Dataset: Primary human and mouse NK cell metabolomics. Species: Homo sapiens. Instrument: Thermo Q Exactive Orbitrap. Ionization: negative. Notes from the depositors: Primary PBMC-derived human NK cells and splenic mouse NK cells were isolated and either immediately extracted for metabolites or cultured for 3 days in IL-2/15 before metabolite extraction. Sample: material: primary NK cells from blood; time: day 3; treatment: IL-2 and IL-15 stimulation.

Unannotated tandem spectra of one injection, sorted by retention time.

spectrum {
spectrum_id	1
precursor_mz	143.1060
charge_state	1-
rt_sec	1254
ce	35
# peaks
54.0612 4%
69.0514 5%
76.9898 25%
99.0437 8%
143.1060 100%
}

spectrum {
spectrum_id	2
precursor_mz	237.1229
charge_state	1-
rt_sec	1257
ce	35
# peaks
59.0338 3%
88.9564 3%
165.1777 3%
193.1329 19%
237.1231 100%
}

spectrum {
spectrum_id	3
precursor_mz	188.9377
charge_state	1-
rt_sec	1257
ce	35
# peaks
56.9942 57%
59.9838 14%
74.9922 6%
82.9733 9%
105.8455 5%
114.9632 39%
139.9374 5%
148.9602 26%
165.1607 5%
188.9379 100%
}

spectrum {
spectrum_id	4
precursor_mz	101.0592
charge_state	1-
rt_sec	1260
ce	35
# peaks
56.9941 5%
60.9915 3%
74.9922 19%
88.0026 1%
101.0591 100%
}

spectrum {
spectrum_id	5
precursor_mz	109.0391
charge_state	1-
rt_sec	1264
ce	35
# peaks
58.2859 74%
60.3367 75%
60.7505 88%
61.9869 100%
}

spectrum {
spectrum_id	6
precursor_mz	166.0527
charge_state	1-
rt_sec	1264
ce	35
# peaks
79.9557 36%
80.9635 3%
166.0526 100%
}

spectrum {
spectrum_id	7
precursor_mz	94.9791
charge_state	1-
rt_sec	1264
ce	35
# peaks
58.9704 3%
76.9684 100%
94.9791 47%
}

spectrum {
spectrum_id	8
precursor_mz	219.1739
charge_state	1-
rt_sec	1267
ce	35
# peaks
90.2559 1%
145.8919 1%
147.2473 1%
199.8850 1%
219.1740 100%
}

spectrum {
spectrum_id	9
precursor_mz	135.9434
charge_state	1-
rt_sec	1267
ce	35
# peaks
109.9404 100%
135.9433 66%
}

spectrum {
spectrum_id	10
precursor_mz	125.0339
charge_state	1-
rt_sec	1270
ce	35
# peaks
63.4988 9%
67.7093 8%
91.1569 10%
92.3613 10%
125.0336 100%
}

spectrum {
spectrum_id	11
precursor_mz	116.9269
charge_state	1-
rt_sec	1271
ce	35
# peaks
73.0279 2%
90.9697 1%
99.9242 21%
116.9269 100%
}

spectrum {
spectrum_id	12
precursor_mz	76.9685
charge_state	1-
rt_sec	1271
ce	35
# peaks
58.9704 4%
59.9658 1%
76.9684 100%
}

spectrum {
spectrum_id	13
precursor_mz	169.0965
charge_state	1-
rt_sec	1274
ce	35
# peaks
71.0121 6%
169.0968 100%
}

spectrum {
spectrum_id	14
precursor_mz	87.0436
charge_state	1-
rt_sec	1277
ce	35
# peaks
68.8506 5%
87.0435 100%
}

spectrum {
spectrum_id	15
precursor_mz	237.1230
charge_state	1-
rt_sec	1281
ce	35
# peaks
130.9649 3%
193.1329 17%
237.1231 100%
}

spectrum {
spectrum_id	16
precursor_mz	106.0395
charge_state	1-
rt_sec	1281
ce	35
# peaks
64.0176 6%
65.0128 9%
87.9234 8%
106.0394 100%
}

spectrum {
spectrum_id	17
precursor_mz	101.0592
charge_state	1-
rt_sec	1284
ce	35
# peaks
56.9451 1%
56.9941 7%
60.9915 4%
71.0123 2%
74.9922 20%
101.0591 100%
}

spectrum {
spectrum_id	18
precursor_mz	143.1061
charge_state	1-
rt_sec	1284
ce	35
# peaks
76.9898 27%
80.9780 4%
99.0431 9%
143.1060 100%
}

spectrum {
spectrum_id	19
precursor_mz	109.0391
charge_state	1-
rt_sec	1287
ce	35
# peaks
51.6549 86%
55.7726 83%
68.0126 100%
74.4773 91%
88.2809 76%
88.4612 84%
}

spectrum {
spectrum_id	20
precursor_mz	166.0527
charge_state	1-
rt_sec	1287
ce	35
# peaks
79.9557 33%
80.9636 3%
166.0527 100%
}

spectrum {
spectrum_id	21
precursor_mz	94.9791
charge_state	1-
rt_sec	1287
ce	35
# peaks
58.9704 3%
76.9684 100%
94.9791 46%
}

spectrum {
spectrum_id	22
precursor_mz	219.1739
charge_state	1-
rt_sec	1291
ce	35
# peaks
50.9014 1%
50.9120 1%
58.9658 1%
102.0236 1%
110.9302 1%
180.8767 1%
219.1740 100%
}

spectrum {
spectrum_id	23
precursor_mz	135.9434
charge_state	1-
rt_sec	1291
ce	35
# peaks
109.9403 100%
135.9434 81%
}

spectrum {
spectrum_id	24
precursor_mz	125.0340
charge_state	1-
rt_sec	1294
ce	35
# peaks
67.0286 12%
110.0356 13%
125.0339 100%
}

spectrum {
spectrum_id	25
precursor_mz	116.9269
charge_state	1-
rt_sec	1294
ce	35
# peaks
73.0279 2%
90.9696 1%
99.9242 23%
116.9268 100%
}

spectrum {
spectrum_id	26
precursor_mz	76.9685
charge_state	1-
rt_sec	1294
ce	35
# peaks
58.9704 5%
76.9684 100%
}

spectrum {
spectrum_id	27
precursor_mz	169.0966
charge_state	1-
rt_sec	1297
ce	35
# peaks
71.0120 4%
116.0845 3%
125.0957 7%
151.0306 3%
169.0965 100%
}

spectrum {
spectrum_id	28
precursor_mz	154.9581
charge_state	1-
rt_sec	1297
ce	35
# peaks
62.9254 1%
66.9709 1%
76.9680 1%
114.9491 1%
136.9372 1%
136.9473 8%
154.9581 100%
}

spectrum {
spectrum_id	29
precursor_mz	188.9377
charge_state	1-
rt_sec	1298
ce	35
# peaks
56.9943 47%
59.9836 14%
74.9920 9%
81.8882 6%
96.1217 7%
114.9631 50%
148.9597 33%
178.9741 7%
188.9377 100%
}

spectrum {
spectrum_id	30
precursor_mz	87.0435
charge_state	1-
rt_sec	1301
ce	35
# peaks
59.4139 4%
68.6291 4%
87.0435 100%
}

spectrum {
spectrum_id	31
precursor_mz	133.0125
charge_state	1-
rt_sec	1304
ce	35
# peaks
71.0123 40%
72.9915 10%
74.9923 3%
89.0226 8%
115.0020 100%
133.0125 38%
}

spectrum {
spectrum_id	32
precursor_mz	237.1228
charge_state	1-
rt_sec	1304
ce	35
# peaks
95.0326 3%
107.9882 3%
193.1328 16%
237.1234 100%
}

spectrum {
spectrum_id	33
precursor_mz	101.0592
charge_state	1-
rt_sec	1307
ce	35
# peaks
56.9941 5%
59.0121 2%
60.9915 3%
74.9923 22%
101.0592 100%
}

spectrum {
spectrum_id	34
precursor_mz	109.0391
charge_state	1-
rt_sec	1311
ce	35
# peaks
51.0244 57%
51.0267 55%
54.9377 59%
68.0125 100%
72.1024 78%
93.9712 69%
}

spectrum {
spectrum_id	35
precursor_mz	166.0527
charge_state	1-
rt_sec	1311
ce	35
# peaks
79.9557 35%
80.9636 3%
166.0527 100%
}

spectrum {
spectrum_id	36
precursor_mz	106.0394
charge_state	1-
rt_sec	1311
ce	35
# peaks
64.0176 9%
65.0128 19%
87.9233 7%
106.0395 100%
}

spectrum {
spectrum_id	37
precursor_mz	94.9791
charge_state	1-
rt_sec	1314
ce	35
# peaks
58.9704 4%
76.9684 100%
94.9791 46%
}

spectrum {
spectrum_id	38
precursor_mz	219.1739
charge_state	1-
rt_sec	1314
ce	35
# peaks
52.1041 1%
55.0397 1%
70.2012 1%
82.4943 1%
210.1274 1%
219.1740 100%
}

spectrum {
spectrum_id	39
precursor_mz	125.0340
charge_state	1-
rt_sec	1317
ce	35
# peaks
67.0282 15%
73.8761 10%
121.1126 10%
125.0340 100%
}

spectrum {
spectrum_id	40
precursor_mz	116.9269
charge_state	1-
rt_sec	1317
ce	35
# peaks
73.0279 2%
90.9696 1%
99.9242 21%
116.9269 100%
}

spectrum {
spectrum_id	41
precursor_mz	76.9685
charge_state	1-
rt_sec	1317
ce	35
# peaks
58.9705 4%
59.9656 1%
76.9684 100%
}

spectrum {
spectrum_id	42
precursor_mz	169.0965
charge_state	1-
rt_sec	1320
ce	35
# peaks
71.0121 5%
81.9517 4%
94.9917 4%
125.0955 6%
169.0968 100%
}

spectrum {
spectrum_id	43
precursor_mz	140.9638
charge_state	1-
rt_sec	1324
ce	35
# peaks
56.9942 7%
60.9913 2%
74.9922 100%
122.9664 2%
}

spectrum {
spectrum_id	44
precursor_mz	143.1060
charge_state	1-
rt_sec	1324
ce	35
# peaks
76.9898 36%
87.0070 5%
99.0435 7%
143.1060 100%
}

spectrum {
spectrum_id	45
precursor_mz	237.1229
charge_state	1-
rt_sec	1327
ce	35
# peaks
60.9857 3%
83.9626 3%
190.9672 4%
193.1331 18%
237.1233 100%
}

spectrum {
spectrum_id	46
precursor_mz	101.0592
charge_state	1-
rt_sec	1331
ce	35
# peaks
56.9941 6%
58.0552 1%
60.9914 4%
71.0121 2%
74.9922 19%
101.0591 100%
}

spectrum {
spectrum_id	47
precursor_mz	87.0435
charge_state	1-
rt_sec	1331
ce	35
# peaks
57.5422 3%
59.2818 3%
79.3296 3%
87.0435 100%
}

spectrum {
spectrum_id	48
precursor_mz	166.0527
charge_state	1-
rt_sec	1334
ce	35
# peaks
79.9557 34%
80.9635 3%
166.0526 100%
}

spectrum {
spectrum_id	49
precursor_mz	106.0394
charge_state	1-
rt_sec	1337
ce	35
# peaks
61.8902 4%
64.0178 9%
65.0127 15%
79.0195 4%
87.9237 7%
106.0394 100%
}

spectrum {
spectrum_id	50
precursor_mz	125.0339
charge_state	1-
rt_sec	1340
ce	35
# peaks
70.9376 9%
125.0339 100%
}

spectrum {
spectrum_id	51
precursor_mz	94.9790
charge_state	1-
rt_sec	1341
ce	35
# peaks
58.9703 3%
76.9684 100%
94.9791 46%
}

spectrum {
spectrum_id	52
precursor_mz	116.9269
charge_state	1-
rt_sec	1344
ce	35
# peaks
73.0280 3%
90.9698 1%
99.9241 20%
116.9268 100%
}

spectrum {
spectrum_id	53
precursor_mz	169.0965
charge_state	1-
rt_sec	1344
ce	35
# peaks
71.0120 5%
71.9698 2%
74.9380 2%
105.9106 3%
169.0967 100%
}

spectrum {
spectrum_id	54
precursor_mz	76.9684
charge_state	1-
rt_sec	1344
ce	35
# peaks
58.9703 4%
59.9657 1%
76.9685 100%
}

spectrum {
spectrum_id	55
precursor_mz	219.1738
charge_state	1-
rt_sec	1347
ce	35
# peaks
58.8279 1%
79.2913 1%
219.1741 100%
}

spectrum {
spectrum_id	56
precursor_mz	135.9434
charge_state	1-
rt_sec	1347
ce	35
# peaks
89.9564 2%
91.9297 3%
109.9404 100%
135.9434 67%
}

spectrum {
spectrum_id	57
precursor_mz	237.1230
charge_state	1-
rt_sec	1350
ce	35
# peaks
68.9300 2%
176.9798 3%
193.1324 19%
237.1233 100%
}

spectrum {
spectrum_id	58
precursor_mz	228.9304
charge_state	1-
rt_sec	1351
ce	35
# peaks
106.0958 2%
114.9630 3%
188.9376 100%
206.9482 28%
}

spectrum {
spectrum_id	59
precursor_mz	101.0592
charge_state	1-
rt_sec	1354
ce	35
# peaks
56.9942 6%
60.9578 1%
60.9913 2%
74.9922 20%
101.0591 100%
}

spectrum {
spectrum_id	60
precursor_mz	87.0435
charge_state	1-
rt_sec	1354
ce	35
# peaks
50.8781 4%
57.8713 4%
62.1659 4%
77.0817 4%
79.8716 4%
87.0435 100%
}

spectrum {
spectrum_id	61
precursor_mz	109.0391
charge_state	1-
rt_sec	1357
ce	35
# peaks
63.9785 26%
68.0126 100%
76.9829 34%
}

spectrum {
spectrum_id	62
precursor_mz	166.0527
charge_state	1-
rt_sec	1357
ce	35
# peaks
79.9557 35%
80.9636 3%
166.0527 100%
}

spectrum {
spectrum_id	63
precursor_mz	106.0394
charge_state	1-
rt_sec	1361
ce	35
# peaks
64.0175 10%
65.0128 16%
66.0067 4%
68.9452 3%
87.9235 7%
89.0124 4%
106.0394 100%
}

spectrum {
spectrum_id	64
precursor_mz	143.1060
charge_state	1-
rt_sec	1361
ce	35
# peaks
50.0277 4%
76.9898 36%
84.9941 4%
99.0436 11%
140.0140 5%
143.1060 100%
}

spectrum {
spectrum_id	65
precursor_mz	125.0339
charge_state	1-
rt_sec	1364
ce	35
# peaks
67.0285 12%
125.0343 100%
}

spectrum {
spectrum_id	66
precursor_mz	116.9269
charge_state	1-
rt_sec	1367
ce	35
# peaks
73.0279 2%
90.9698 1%
99.9241 20%
116.9268 100%
}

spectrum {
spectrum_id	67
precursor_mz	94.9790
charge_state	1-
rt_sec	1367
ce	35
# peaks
58.9704 2%
76.9684 100%
94.9791 48%
}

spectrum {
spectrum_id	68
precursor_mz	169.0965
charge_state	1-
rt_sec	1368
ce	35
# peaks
71.0121 4%
94.9913 5%
104.1289 3%
121.9293 3%
125.0950 4%
140.0706 4%
169.0966 100%
}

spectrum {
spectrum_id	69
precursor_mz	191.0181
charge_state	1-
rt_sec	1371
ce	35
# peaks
85.0278 17%
87.0069 34%
97.9774 12%
111.0070 100%
163.8930 13%
164.9378 40%
168.9596 62%
}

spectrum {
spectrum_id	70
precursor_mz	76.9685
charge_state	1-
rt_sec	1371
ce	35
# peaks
58.9704 3%
76.9684 100%
}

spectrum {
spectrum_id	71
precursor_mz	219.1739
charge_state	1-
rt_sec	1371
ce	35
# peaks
82.2039 1%
106.8079 1%
109.5272 1%
179.9761 1%
219.1741 100%
}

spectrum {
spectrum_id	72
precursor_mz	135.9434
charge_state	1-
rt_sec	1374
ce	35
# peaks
109.9404 100%
135.9434 66%
}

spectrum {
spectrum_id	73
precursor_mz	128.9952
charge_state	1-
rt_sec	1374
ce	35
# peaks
58.9923 67%
68.9942 78%
85.0278 10%
89.0149 4%
111.0432 4%
128.9952 100%
}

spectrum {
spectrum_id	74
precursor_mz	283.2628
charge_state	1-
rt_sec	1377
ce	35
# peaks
274.9366 1%
283.2628 100%
}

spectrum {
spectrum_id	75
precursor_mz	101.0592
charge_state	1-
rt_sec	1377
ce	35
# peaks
56.9942 5%
60.9915 2%
74.9923 12%
101.0592 100%
}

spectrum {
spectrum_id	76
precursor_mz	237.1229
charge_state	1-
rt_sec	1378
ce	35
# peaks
110.0593 1%
159.1579 1%
179.0962 1%
193.1330 16%
237.1232 100%
}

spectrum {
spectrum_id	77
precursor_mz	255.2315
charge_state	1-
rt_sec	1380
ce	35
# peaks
236.9069 1%
255.2316 100%
}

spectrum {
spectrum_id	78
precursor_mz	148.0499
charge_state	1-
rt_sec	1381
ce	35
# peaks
53.9805 14%
54.0418 15%
65.0126 16%
79.9558 100%
106.0394 38%
121.0640 21%
}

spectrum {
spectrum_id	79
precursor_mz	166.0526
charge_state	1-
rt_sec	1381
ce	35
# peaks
79.9557 37%
80.9635 2%
166.0526 100%
}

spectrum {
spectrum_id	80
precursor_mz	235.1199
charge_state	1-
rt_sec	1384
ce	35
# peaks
121.0386 3%
177.0905 29%
178.0976 1%
179.1162 1%
190.0974 2%
203.0696 1%
207.1376 6%
216.1008 2%
217.0847 4%
217.1086 6%
218.0933 21%
220.0963 5%
220.1453 9%
235.1192 100%
}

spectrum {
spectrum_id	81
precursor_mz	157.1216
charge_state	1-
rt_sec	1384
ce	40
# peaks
89.0125 1%
90.9698 7%
94.9917 1%
113.0591 3%
115.0283 1%
130.0393 2%
134.9715 2%
157.1217 100%
}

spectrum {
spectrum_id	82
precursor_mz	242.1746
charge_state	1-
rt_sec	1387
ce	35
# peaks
94.0613 6%
181.1579 47%
224.1644 13%
225.1480 100%
242.1747 93%
}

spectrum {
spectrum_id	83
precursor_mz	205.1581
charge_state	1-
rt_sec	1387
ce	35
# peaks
114.9633 1%
205.1581 100%
}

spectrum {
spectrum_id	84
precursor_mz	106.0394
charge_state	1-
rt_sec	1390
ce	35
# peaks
50.9059 1%
51.9260 1%
52.0373 1%
64.0176 7%
65.0130 14%
81.9583 1%
106.0394 100%
}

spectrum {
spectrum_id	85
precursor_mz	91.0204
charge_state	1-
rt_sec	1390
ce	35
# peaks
74.9892 100%
75.9606 9%
91.0205 20%
}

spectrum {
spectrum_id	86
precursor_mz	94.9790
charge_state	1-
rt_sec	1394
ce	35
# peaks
76.9684 100%
94.9790 43%
}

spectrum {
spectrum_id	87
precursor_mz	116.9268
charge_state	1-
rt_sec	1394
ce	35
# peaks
73.0279 2%
90.0079 1%
99.9242 21%
116.9267 100%
}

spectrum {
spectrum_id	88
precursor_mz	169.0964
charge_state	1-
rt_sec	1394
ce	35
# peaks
71.0122 7%
73.0621 3%
119.9653 3%
125.0958 6%
169.0967 100%
}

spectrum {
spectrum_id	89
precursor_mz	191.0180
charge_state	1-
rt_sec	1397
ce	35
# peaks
85.0279 26%
87.0071 42%
111.0070 100%
129.0177 7%
191.0174 6%
}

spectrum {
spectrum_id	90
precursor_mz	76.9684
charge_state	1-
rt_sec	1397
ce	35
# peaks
58.9704 2%
76.9684 100%
}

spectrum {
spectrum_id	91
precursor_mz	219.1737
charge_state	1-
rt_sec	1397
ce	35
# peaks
55.0075 1%
61.9772 1%
90.0585 1%
133.0635 1%
175.0102 1%
219.1739 100%
}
